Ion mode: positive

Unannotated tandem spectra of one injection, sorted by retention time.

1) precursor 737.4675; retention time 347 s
m/z (Th)  height
737.4614  9999
735.4261  1659
735.3680  535
734.4482  558
734.4059  403
733.4859  271
733.4458  310
733.4000  263
717.4619  271
651.3511  279
633.3926  256
619.3138  248
549.3033  426
537.3019  349
493.3163  279
463.2973  225
404.2097  271
379.2080  233
353.2180  341
344.1730  248
313.1773  248
241.0889  256
228.2046  442
227.1271  574
199.1069  263
197.0749  225
191.1040  364
154.0927  248

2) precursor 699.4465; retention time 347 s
m/z (Th)  height
699.4427  9999
697.4231  3545
697.3551  770
696.4608  1267
696.4147  788
696.3618  788
695.4376  599
679.4011  959
665.4343  668
655.2603  616
495.3369  616
481.2686  805
471.3270  753
409.2020  873
399.2261  531
371.1638  565
367.2316  548
361.7190  616
355.6786  548
325.1935  582
324.6977  788
240.2168  702
227.1240  873
207.1113  856
196.1151  531
182.1191  531
127.0361  582
125.0969  873

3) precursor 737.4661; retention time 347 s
m/z (Th)  height
737.4657  9999
735.4586  887
735.4130  1092
734.5240  232
734.4714  280
734.4330  239
584.3375  232
556.1362  280
547.3207  246
519.3148  273
495.2624  239
467.2070  314
453.7190  280
449.2198  259
433.1497  246
424.2552  225
409.2146  294
293.2348  212
293.1611  287
275.0989  212
270.1412  225
267.1184  300
245.0996  246
227.2004  253
217.1107  246
184.0729  294
171.1040  232
83.0870  253

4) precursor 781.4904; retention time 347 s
m/z (Th)  height
781.4935  9999
779.4946  421
779.4425  971
779.3736  305
778.4222  440
688.4474  183
621.3921  275
533.2859  226
507.2492  244
505.2280  208
503.3417  220
469.1433  226
467.2427  177
464.1637  214
451.2493  195
425.2495  238
329.1297  195
327.2281  183
309.2421  202
282.1579  177
263.1241  183
228.1939  195
227.1275  202
195.0986  232
184.0719  348
147.1228  202
89.0560  220
79.0535  208

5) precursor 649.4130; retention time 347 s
m/z (Th)  height
649.4124  9999
647.4377  1092
647.3445  529
647.2834  285
646.4128  265
629.4282  311
605.3233  218
568.3608  225
554.2543  212
541.1421  245
519.3643  205
470.7168  225
470.3350  198
469.2066  258
449.2359  205
447.2944  238
377.1988  232
335.1855  298
319.2176  212
286.1318  205
249.1095  212
227.1228  198
224.1154  212
195.1227  198
173.0924  357
167.1035  337
137.0644  265
127.0693  225

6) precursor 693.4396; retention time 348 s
m/z (Th)  height
693.4385  9999
691.4492  691
691.3908  649
690.4482  321
690.3740  172
675.3898  149
673.4154  256
595.4417  141
543.3107  153
493.2555  218
485.3461  141
484.3154  149
447.2932  149
427.2744  191
409.2712  145
399.2386  149
398.2777  149
377.2212  172
249.1462  183
227.1273  248
205.1225  149
184.0718  385
181.1208  164
175.1458  176
171.1035  153
164.9534  149
159.0837  191
133.1017  141

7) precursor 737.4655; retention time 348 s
m/z (Th)  height
737.4636  9999
735.4364  985
734.5057  162
733.3743  171
693.4435  284
657.4515  181
625.3149  171
539.2985  176
529.2970  167
495.2477  196
483.3700  162
478.2910  152
422.1915  157
415.2304  245
411.1928  176
399.2350  152
391.2014  152
325.2012  162
323.3456  191
316.1652  167
291.1944  152
274.1771  147
249.1489  152
240.1541  186
227.2022  460
227.1248  191
213.1030  167
184.0800  152

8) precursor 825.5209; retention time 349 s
m/z (Th)  height
825.5209  9999
823.4957  826
823.4464  404
823.3984  230
822.5522  193
822.4731  255
822.4111  354
821.5651  217
821.4678  659
735.4326  211
665.3929  193
563.3651  230
455.3091  217
397.2307  248
374.2294  199
346.1522  323
339.2137  186
321.2803  211
319.1134  193
304.1888  248
229.1470  211
227.2004  310
179.1036  230
171.1024  217
151.1108  323
133.1012  186
125.0940  317
81.0297  224

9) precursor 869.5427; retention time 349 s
m/z (Th)  height
869.5413  9999
867.5986  663
867.5121  826
867.4609  532
866.5945  456
866.5273  717
866.4694  381
865.5928  511
865.5038  370
865.3971  348
865.1697  522
837.4843  370
787.3500  337
719.9595  315
711.4366  446
547.3200  500
501.3223  609
450.2651  315
419.1825  413
385.1758  489
353.1966  500
311.2143  326
265.1760  456
245.1543  370
243.1199  391
171.1338  337
154.1316  381
139.1099  348

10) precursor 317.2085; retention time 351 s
m/z (Th)  height
317.2087  9999
315.2090  688
298.1575  535
288.1296  504
277.1118  398
275.1712  428
273.2208  871
264.2256  581
256.2504  398
254.1164  428
240.1185  520
239.2533  382
231.0695  382
223.8765  535
221.2243  688
211.2022  581
197.0130  413
195.1381  474
187.0979  413
184.0771  413
179.1849  535
161.0776  398
149.0941  382
141.1225  382
123.1335  367
109.1016  504
85.1041  474
79.0521  459

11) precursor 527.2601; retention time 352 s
m/z (Th)  height
527.2656  9545
525.3094  9999
524.8209  831
524.3226  2040
523.3337  731
508.3174  806
507.3679  2065
506.4061  705
468.2442  1058
387.2509  756
339.2869  1411
338.1773  680
283.2039  1712
283.1602  831
262.1868  756
241.1491  957
235.0966  856
232.1203  705
203.1061  705
197.1291  1008
189.1216  983
182.1105  806
175.1129  680
148.1162  831
125.0972  806
106.0479  705
95.0718  756
93.0751  731

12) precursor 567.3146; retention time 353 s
m/z (Th)  height
567.3171  6655
565.3760  1780
565.3018  9999
540.3263  605
433.1881  569
402.1523  480
387.6762  498
379.2087  1103
369.2238  587
347.2050  516
322.1761  463
309.1719  516
298.1357  551
293.2015  498
277.2327  498
233.0665  516
231.1640  480
224.1062  498
219.2707  551
216.1136  498
205.1121  641
192.0887  463
189.1044  569
166.0863  605
163.1445  1067
156.0948  463
138.0380  551
81.0715  836

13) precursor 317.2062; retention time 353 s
m/z (Th)  height
317.2097  9999
315.1996  721
315.1387  655
274.1756  623
263.1655  557
258.1195  885
255.2010  623
249.0428  721
245.0823  1049
217.1242  853
202.1411  1147
199.1127  820
197.1527  525
185.1276  951
175.1460  721
151.1108  688
133.0937  918
123.1112  655
106.0853  1016
95.0855  951
93.0630  951
84.0852  787

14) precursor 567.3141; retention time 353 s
m/z (Th)  height
567.3109  9999
565.7850  751
565.3726  1866
565.3010  6933
564.3831  1352
564.3286  1137
550.3205  837
471.3705  687
452.3354  687
438.2243  1137
437.2321  1008
420.0895  644
403.3204  1244
402.3246  794
391.2012  815
383.8894  923
379.2039  751
378.2575  644
349.2316  644
297.2068  708
267.1501  880
245.1955  815
241.0938  708
227.1252  773
211.1512  987
211.0948  794
209.0412  708
133.0854  708

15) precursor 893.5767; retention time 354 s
m/z (Th)  height
893.5831  9999
891.5905  795
891.5184  1148
891.4615  1059
890.5258  861
889.6693  729
889.5824  706
889.4595  751
883.4311  751
714.4258  795
555.2534  883
535.3482  751
534.2328  729
525.3389  817
469.3141  773
392.3024  773
365.1927  1103
309.1595  971
305.0933  1016
293.2097  994
277.1813  817
263.1628  839
253.1025  729
227.2004  684
227.1384  971
209.1096  729
167.1848  883
156.0920  729

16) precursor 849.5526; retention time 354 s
m/z (Th)  height
849.5523  9999
847.4888  1788
847.4315  733
846.5286  840
846.4775  733
845.5013  733
845.4498  862
672.4045  603
670.3233  733
663.3535  754
651.3744  690
555.2883  690
537.3160  711
533.3195  884
516.2696  603
469.2539  690
461.2829  625
458.2584  668
413.1798  690
386.1603  646
381.2356  840
363.2206  668
354.2063  690
338.2750  711
293.2003  905
251.1022  603
137.1011  668
117.0886  819

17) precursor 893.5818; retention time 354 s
m/z (Th)  height
893.5817  9999
891.5531  1784
890.5237  1272
889.4879  831
800.7035  734
779.4427  831
591.3159  758
546.2803  758
505.2843  1321
482.1795  782
473.1841  807
460.2477  807
451.2066  734
449.2875  1198
433.2332  734
429.2433  782
427.3571  758
411.3235  856
411.1771  709
404.2590  709
384.2336  782
307.1702  734
303.0947  831
301.1336  734
273.1714  709
193.1194  1027
183.1079  807
177.1189  734

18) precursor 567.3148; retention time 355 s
m/z (Th)  height
567.3174  9999
565.4437  523
565.3021  4863
564.3959  702
564.3566  606
564.2956  868
547.3453  482
497.2706  399
436.2883  523
399.2048  441
393.2227  1240
391.2069  840
379.2075  1171
373.2518  551
357.2259  633
324.1924  413
291.0712  441
253.1445  606
246.1359  399
243.1239  441
214.1729  441
199.1256  523
165.1301  454
158.1042  413
158.0749  496
149.0539  454
137.0605  427
136.0828  441

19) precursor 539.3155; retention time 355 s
m/z (Th)  height
539.3187  9999
537.3352  6152
521.3192  1636
475.3012  737
393.2229  806
375.2234  853
367.2498  945
310.2332  760
308.2623  853
275.1826  991
257.1046  714
251.1308  1014
245.1427  806
229.1901  922
227.2057  1037
227.1240  922
210.1223  714
209.1141  1083
207.0952  876
177.1304  806
165.0892  922
163.1365  968
143.0890  922
133.0734  760
131.0862  922
127.1132  1267
125.1358  806
113.0651  968

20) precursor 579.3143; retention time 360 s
m/z (Th)  height
579.3160  9999
577.3331  5629
577.2167  631
576.3747  696
576.3247  1246
561.3845  842
481.3712  502
441.1388  485
433.2581  534
389.2399  566
376.2719  485
366.2753  502
357.2380  550
353.2055  745
348.2198  518
333.2125  566
319.2225  485
311.1973  566
305.2090  857
286.0261  615
262.0643  502
245.1394  663
232.1349  518
229.0959  485
219.1613  857
137.1329  583
133.0802  534
133.0569  599

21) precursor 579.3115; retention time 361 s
m/z (Th)  height
579.3133  9999
577.3201  3986
576.3918  1129
576.3217  2489
576.2628  714
559.3856  668
541.2844  691
531.2397  714
430.1469  760
408.7490  784
391.2126  1106
371.2266  691
367.7162  668
351.1564  645
319.2314  668
311.1937  668
301.2153  737
293.0872  645
283.1551  1383
263.1683  945
251.0847  668
209.0830  1313
197.0473  760
193.1114  760
175.0848  806
165.0907  898
121.1001  645
107.0753  645

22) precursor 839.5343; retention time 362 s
m/z (Th)  height
839.5327  9999
837.5639  381
837.4995  856
836.5399  342
836.4512  288
835.5816  397
835.5234  405
651.5401  257
604.3161  280
555.3303  288
549.2090  249
499.2730  335
493.3057  373
483.2982  272
435.2873  303
369.2512  272
367.3037  257
349.2343  288
339.2836  373
328.1967  249
266.0499  249
240.0916  233
227.2076  755
227.1359  288
184.0751  669
171.1188  257
126.0597  233
95.0866  280

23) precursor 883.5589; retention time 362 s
m/z (Th)  height
883.5558  9999
881.6898  363
881.5605  826
881.4849  464
881.4309  292
879.5804  514
879.4670  333
854.5144  292
843.3137  343
837.4755  524
823.5497  353
693.4650  292
641.3813  453
616.3729  363
548.2431  312
547.3405  292
539.3456  383
419.2670  373
400.2155  484
399.2579  343
320.1403  333
294.0800  333
228.2091  323
227.2015  948
225.1665  302
184.9878  333
184.0716  393
151.1139  393

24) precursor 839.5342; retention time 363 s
m/z (Th)  height
839.5350  9999
837.9986  323
837.4968  532
837.4471  398
836.5947  300
836.5254  773
836.4409  247
835.5770  368
835.4826  578
835.4047  225
835.0142  210
672.5153  218
652.5465  225
644.2907  255
550.2512  210
514.2996  225
463.3092  218
436.7349  218
420.1614  218
390.2745  233
355.2295  225
355.1044  240
295.1976  240
265.1667  240
243.0841  202
227.2013  585
184.0732  337
175.0950  233

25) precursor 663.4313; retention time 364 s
m/z (Th)  height
663.4285  9999
661.8981  436
661.3936  1193
661.2580  161
660.4220  326
660.3407  161
653.4456  179
647.3875  188
625.4135  170
515.2573  170
492.3391  161
475.3343  376
463.2474  174
397.1698  188
349.1803  156
345.1437  174
340.2309  151
223.1310  913
213.1272  165
205.1200  413
182.0972  165
163.1138  252
155.1042  206
153.0927  179
138.0535  147
133.0875  330
109.0645  147
89.0581  285

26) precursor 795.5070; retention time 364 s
m/z (Th)  height
795.5116  9999
793.9794  449
793.4722  1255
792.5694  307
792.5140  370
791.5624  734
791.4442  634
779.4680  228
556.2936  257
496.3068  249
489.2122  278
465.3035  299
463.2253  271
455.2544  249
455.0683  264
403.2180  207
310.2863  221
283.1490  363
281.0680  207
279.1560  214
227.1938  385
191.1063  214
173.0126  242
163.0997  228
151.0760  228
137.1441  214
125.0948  442
105.0756  235

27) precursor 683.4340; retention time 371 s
m/z (Th)  height
683.4338  9999
681.8849  166
681.4144  443
680.4600  121
680.4136  187
612.3474  132
609.3547  135
598.3304  135
597.3281  350
568.3345  132
518.4080  135
465.2841  121
458.3057  128
368.2406  170
273.1419  138
271.1522  125
268.2994  118
233.1092  132
227.1994  149
227.0658  114
221.1115  118
217.0600  118
216.0949  128
185.0906  194
184.0760  308
171.0570  170
135.0782  135
131.0943  138

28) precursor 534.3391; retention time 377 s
m/z (Th)  height
534.3386  9999
532.3660  361
532.3302  374
531.8559  662
531.3869  466
531.3288  863
524.3493  123
523.8486  426
523.3495  374
515.3570  110
509.3223  136
439.7579  121
439.2573  280
276.1568  184
265.1633  113
254.1449  314
232.1315  282
221.1388  180
213.2233  152
210.1161  139
199.1234  149
188.1050  450
177.1114  737
166.0906  191
155.1014  332
144.0768  133
133.0871  419
89.0592  623

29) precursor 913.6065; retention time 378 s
m/z (Th)  height
913.6064  9999
911.6373  77
910.6542  178
909.6541  404
177.1111  59
134.0873  59
133.0822  77
89.0594  84

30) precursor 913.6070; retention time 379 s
m/z (Th)  height
913.6065  9999
910.6678  166
909.6539  361

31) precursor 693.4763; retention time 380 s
m/z (Th)  height
693.4756  9999
690.5276  76

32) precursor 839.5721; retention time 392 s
m/z (Th)  height
839.5704  9999
837.6437  99
837.5869  222
837.5139  247
837.4670  177
836.5602  144
836.5266  138
836.4498  93
836.0368  93
835.5994  168
835.5035  141
664.4023  93
653.5492  102
651.5314  171
509.3484  126
451.3654  102
433.3008  126
423.2847  90
393.2816  123
367.2089  96
309.1879  96
307.0595  108
292.2064  102
257.1539  102
226.1087  102
184.0732  240
133.0857  162
87.0469  105

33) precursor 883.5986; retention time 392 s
m/z (Th)  height
883.5967  9999
881.7477  128
881.6719  215
881.5852  263
881.5172  244
880.6522  201
880.5986  233
880.5361  219
879.6508  332
863.5640  113
781.4182  117
682.4421  131
600.2512  106
565.3641  153
523.3534  168
511.3056  124
419.2190  128
397.1998  131
387.1757  106
366.1226  117
325.7213  109
293.2106  153
272.1465  113
241.1384  113
221.1627  193
121.1034  109
109.0652  117
89.0537  131

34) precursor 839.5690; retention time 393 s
m/z (Th)  height
839.5705  9999
837.5355  296
837.3870  85
836.6371  126
836.5972  149
836.5504  77
836.4706  80
835.6113  286
835.5225  126
835.4354  108
657.3008  88
651.5352  214
613.4094  82
605.3414  82
585.8505  80
577.3369  77
569.3442  100
481.3444  77
361.1909  80
359.2508  77
359.0819  82
280.0733  95
184.0704  139
184.0512  103
178.1111  88
171.1027  75
137.1315  80
89.0569  111

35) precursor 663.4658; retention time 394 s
m/z (Th)  height
663.4644  9999
661.4360  276
660.5275  79
649.4317  89
631.4327  79
620.1174  79
609.4572  96
605.4059  81
574.3389  81
489.2844  81
459.3434  76
454.2636  86
441.3249  76
337.2765  81
329.1736  91
321.2448  79
293.2097  89
287.1447  76
243.1445  89
219.1005  76
184.0720  451
177.1080  128
171.1151  123
169.1200  84
167.1071  128
163.1150  140
154.0914  81
131.0831  104

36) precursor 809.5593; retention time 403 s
m/z (Th)  height
809.5587  9999
807.4943  316
807.0201  130
806.5828  269
806.5090  146
806.4658  217
805.6188  162
805.4951  328
792.5161  142
763.5062  118
751.4990  142
627.4733  138
521.2756  118
515.3077  118
451.3246  122
447.2532  122
369.2249  126
319.1757  126
310.3122  142
309.1228  118
293.2109  126
261.1154  130
260.2517  150
251.0969  130
231.1461  134
165.0835  122
161.0991  209
133.0861  115

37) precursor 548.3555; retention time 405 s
m/z (Th)  height
548.3524  9999
546.3759  861
546.3362  257
545.8823  366
545.4043  4563
545.2941  199
538.3640  199
525.2789  316
367.2671  206
347.2017  156
319.2319  187
318.2068  160
308.2227  195
271.2654  269
257.2426  269
189.1185  140
177.1115  650
133.0849  646
127.1494  265
89.0587  600

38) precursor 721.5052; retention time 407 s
m/z (Th)  height
721.5072  9999
719.6196  88
719.5108  256
719.4288  589
719.3274  117
718.4761  227
718.4214  171
717.9554  125
717.4271  99
547.3149  75
537.4935  120
535.3121  85
517.3229  107
458.3249  93
423.1974  101
420.7697  77
349.2542  93
309.2082  80
277.1516  91
227.1333  80
184.0736  387
177.1071  115
159.9941  107
127.0403  88
125.0013  91
114.1334  99
111.0479  93
89.0596  117

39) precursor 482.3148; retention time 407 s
m/z (Th)  height
482.3125  9999
480.3604  233
480.3294  264
480.2990  261
479.8032  312
479.3063  771
466.3810  199
465.3827  298
421.3632  134
371.0967  178
313.2731  144
297.0786  134
283.1718  178
271.2584  261
271.2075  192
239.1483  247
223.0614  288
189.1120  144
177.1103  312
173.0929  127
169.1917  195
133.0869  483
113.1312  175
99.1177  195
97.0991  147
95.0856  168
89.0604  1083
85.1029  202

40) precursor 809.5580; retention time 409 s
m/z (Th)  height
809.5593  9999
807.6291  50
807.5588  206
807.5016  187
807.4214  65
806.6171  140
806.5137  79
806.4366  57
805.6017  336
805.5141  136
805.4674  71
789.5729  50
449.2520  64
283.2638  52

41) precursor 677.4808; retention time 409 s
m/z (Th)  height
677.4806  9999
675.4681  466
675.4009  305
675.3672  329
675.0803  127
674.5294  199
674.4307  135
674.3951  172
668.3967  97
646.4393  124
621.4128  86
538.3278  89
450.9035  105
419.3271  127
409.2146  84
367.2485  89
347.3197  86
316.2880  127
291.1961  121
245.1538  108
227.1337  221
221.1180  167
184.0739  140
161.0941  84
147.1143  113
145.1037  84
95.0876  108
93.0738  105

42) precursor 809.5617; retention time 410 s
m/z (Th)  height
809.5607  9999
807.8510  61
807.6039  113
807.5391  254
807.4963  202
806.6097  108
806.5125  104
806.0074  68
805.6130  115
805.5790  78
805.5097  101
291.1954  52
209.1284  52
89.0585  58
87.0400  61

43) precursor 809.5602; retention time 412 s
m/z (Th)  height
809.5587  9999
807.5382  195
807.4670  97
806.6099  109
806.4984  93
806.0150  72
805.6036  178
805.4962  83
805.4257  60
803.9234  54
89.0596  93

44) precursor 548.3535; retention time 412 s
m/z (Th)  height
548.3538  9999
546.4714  147
546.3947  1816
545.8663  415
545.4018  3969
545.3626  2187
538.3678  125
537.8671  511
537.3609  354
439.2616  140
377.2125  162
308.2231  229
283.2616  133
276.1598  123
264.1982  182
254.1398  160
232.1307  135
210.1134  216
199.1255  182
177.1140  319
166.0894  285
133.0867  654
124.0774  187
89.0609  684
85.0996  170

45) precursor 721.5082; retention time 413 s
m/z (Th)  height
721.5071  9999
719.5607  58
719.4918  181
719.4325  395
718.4590  99
717.5430  71
283.2672  75
184.0730  131

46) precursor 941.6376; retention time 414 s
m/z (Th)  height
941.6366  9999
939.6110  71
939.5399  95
938.6700  136
937.6884  252
466.3356  55
284.2624  54
283.2644  55
133.0845  51
89.0602  103

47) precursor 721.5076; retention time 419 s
m/z (Th)  height
721.5076  9999
718.5573  97

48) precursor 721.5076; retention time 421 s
m/z (Th)  height
721.5072  9999
283.2619  88

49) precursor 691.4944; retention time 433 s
m/z (Th)  height
691.4980  9999
689.4833  364
688.7498  55
688.5388  127
688.4219  106
687.5477  59
369.2999  52
314.2860  52
231.1056  67
184.0758  251
133.0877  53
131.1102  65
103.0769  86

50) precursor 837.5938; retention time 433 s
m/z (Th)  height
837.5901  9999
835.5817  326
835.5046  168
834.6443  170
834.6017  122
834.5155  251
834.0150  183
833.6359  209
833.5734  131
833.5122  102
833.3788  78
679.3688  105
666.4894  73
653.5291  80
652.5340  197
651.5340  343
526.3224  75
522.3301  73
423.3159  80
422.2237  85
369.2959  433
341.3035  90
293.2072  73
286.1986  93
185.0756  88
184.0742  212
173.0961  78
89.0609  73

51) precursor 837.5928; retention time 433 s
m/z (Th)  height
837.5914  9999
835.6399  70
835.5725  340
835.5306  260
835.4697  109
834.8362  87
834.6268  87
834.5248  91
834.3522  66
834.0248  64
833.6418  198
816.5300  62
652.5394  98
651.5300  123
618.3436  62
523.3364  57
483.3444  58
421.2752  66
395.2827  62
358.3018  66
342.3229  74
261.2229  57
191.0918  57
184.0709  60
179.1743  60
161.1314  75
144.0854  60
119.0906  57
